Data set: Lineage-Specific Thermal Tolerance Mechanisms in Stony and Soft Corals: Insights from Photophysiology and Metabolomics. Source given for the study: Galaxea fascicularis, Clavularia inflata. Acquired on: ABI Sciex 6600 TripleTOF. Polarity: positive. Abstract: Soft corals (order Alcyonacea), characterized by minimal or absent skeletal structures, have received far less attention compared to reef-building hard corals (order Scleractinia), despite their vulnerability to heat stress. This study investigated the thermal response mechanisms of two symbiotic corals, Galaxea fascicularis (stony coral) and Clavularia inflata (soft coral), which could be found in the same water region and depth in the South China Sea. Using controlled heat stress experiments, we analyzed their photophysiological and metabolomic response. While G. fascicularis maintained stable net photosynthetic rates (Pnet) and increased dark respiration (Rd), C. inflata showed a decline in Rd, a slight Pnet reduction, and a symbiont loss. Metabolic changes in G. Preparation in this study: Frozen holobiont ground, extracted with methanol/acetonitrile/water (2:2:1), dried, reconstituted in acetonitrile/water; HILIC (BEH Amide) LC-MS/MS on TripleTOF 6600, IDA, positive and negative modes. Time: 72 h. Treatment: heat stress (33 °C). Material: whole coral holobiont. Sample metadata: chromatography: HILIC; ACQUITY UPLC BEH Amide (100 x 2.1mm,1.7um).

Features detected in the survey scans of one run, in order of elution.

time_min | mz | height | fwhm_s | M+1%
4.59 | 309.059 | 1.9e6 | 19 | -
4.59 | 184.045 | 1.6e6 | 25 | -
4.59 | 298.188 | 1.1e6 | 5 | -
4.59 | 299.201 | 1.1e6 | 4 | -
4.59 | 242.000 | 9.3e5 | 24 | -
4.59 | 465.002 | 9.1e5 | 21 | 41
4.60 | 297.991 | 6.8e6 | 23 | 12
4.60 | 258.014 | 2.5e6 | 25 | -
4.60 | 247.201 | 2.1e6 | 7 | -
4.60 | 340.988 | 2.1e6 | 19 | -
4.60 | 155.982 | 9.0e5 | 44 | -
4.60 | 224.042 | 8.8e5 | 29 | -
4.61 | 166.051 | 1.1e7 | 75 | -
4.61 | 143.038 | 1.6e6 | 27 | -
4.61 | 255.980 | 1.3e6 | 24 | -
4.61 | 480.979 | 8.0e5 | 22 | -
4.62 | 144.033 | 6.9e6 | 31 | -
4.62 | 126.022 | 6.0e6 | 10 | -
4.62 | 256.965 | 3.6e6 | 23 | -
4.62 | 182.032 | 3.0e6 | 31 | -
4.62 | 258.998 | 2.4e6 | 21 | -
4.64 | 104.111 | 9.1e6 | 7 | -
4.64 | 277.023 | 1.5e6 | 7 | -
4.64 | 324.042 | 1.1e6 | 22 | -
4.64 | 441.005 | 8.0e5 | 26 | -
4.65 | 179.005 | 1.3e7 | 3 | 6
4.65 | 261.045 | 2.1e6 | 9 | 17
4.65 | 283.114 | 9.6e5 | 4 | -
4.65 | 152.071 | 9.1e5 | 4 | -
4.67 | 104.102 | 6.0e6 | 9 | -
4.67 | 182.079 | 5.5e6 | 4 | -
4.67 | 160.100 | 3.9e6 | 9 | -
4.67 | 105.104 | 3.3e6 | 7 | -
4.67 | 242.087 | 3.2e6 | 4 | 15
4.67 | 258.065 | 3.2e6 | 4 | -
4.67 | 142.086 | 3.1e6 | 5 | -
4.67 | 263.196 | 1.6e6 | 3 | -
4.67 | 198.053 | 1.4e6 | 3 | -
4.67 | 299.091 | 9.4e5 | 3 | -
4.67 | 283.027 | 8.3e5 | 11 | -
